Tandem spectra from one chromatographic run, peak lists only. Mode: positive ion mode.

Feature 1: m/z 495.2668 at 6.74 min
100.9417 , 65 | 170.9622 , 74 | 297.9338 , 75 | 413.2128 , 406 | 414.2169 , 105 | 419.3267 , 89 | 431.2243 , 999 | 449.2341 , 895 | 450.2381 , 96 | 467.2457 , 161

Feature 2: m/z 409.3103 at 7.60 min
67.0883 , 57 | 145.1336 , 63 | 362.0115 , 70 | 363.2537 , 81 | 384.7836 , 83 | 409.3074 , 999

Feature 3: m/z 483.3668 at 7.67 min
75.9829 , 43 | 115.0366 , 554 | 159.1870 , 46 | 306.9177 , 55 | 386.7767 , 49 | 483.3660 , 999

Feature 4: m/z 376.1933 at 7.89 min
72.9374 , 12 | 237.0573 , 16 | 243.0699 , 13 | 255.0668 , 16 | 283.1149 , 13 | 285.1305 , 12 | 329.1170 , 11 | 331.1360 , 54 | 333.1506 , 184 | 335.1665 , 999 | 336.1689 , 102 | 353.1753 , 13

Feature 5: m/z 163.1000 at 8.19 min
56.9514 , 19 | 72.9373 , 190 | 89.9395 , 28 | 90.9478 , 80 | 105.0336 , 31 | 112.8994 , 17 | 112.9668 , 25 | 113.9636 , 616 | 122.0710 , 111 | 123.0788 , 46 | 131.9743 , 264 | 140.9715 , 34 | 147.0919 , 24 | 163.0978 , 999

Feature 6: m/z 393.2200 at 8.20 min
70.9158 , 41 | 185.8116 , 57 | 307.1369 , 88 | 309.1506 , 240 | 311.1662 , 213 | 319.9193 , 50 | 327.1609 , 108 | 329.1764 , 999 | 347.1881 , 382

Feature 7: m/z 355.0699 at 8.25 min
61.0109 , 215 | 73.0470 , 391 | 75.0263 , 94 | 77.0057 , 103 | 79.0213 , 189 | 91.0574 , 999 | 93.0366 , 250 | 95.0159 , 591 | 117.0729 , 233 | 131.0888 , 270 | 285.0093 , 596 | 313.2908 , 97 | 331.3042 , 89 | 355.0706 , 423

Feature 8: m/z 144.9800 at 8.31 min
62.9294 , 201 | 103.9555 , 125 | 120.9648 , 15 | 121.9661 , 999 | 144.9820 , 44

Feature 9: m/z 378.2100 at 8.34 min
97.0461 , 36 | 135.8391 , 35 | 272.0913 , 45 | 302.9167 , 43 | 333.1526 , 89 | 335.1663 , 534 | 336.1760 , 47 | 337.1819 , 999 | 338.1843 , 146 | 355.1924 , 668 | 356.1975 , 66 | 378.2111 , 76

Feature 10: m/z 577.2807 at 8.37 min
166.0233 , 129 | 358.0632 , 70 | 480.1035 , 77 | 541.1597 , 75 | 577.2805 , 999

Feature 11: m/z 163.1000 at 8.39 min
55.9347 , 27 | 72.9374 , 208 | 90.0841 , 18 | 90.9476 , 68 | 112.9662 , 22 | 113.9636 , 682 | 121.0765 , 24 | 121.1008 , 20 | 122.0711 , 82 | 123.0790 , 24 | 131.9743 , 216 | 140.9725 , 34 | 147.0918 , 25 | 163.0978 , 999

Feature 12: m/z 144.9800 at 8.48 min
62.9295 , 184 | 103.9556 , 120 | 121.9662 , 999 | 144.9822 , 46

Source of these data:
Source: Rattus norvegicus
Instrument: Q Exactive
Method: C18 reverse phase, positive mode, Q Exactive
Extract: 50% MeOH
Material: cecum
Setting: site MI
Study: CMI - SEED - Cecum Metabolomics
Tags: rat, cecum, SEED, CMI
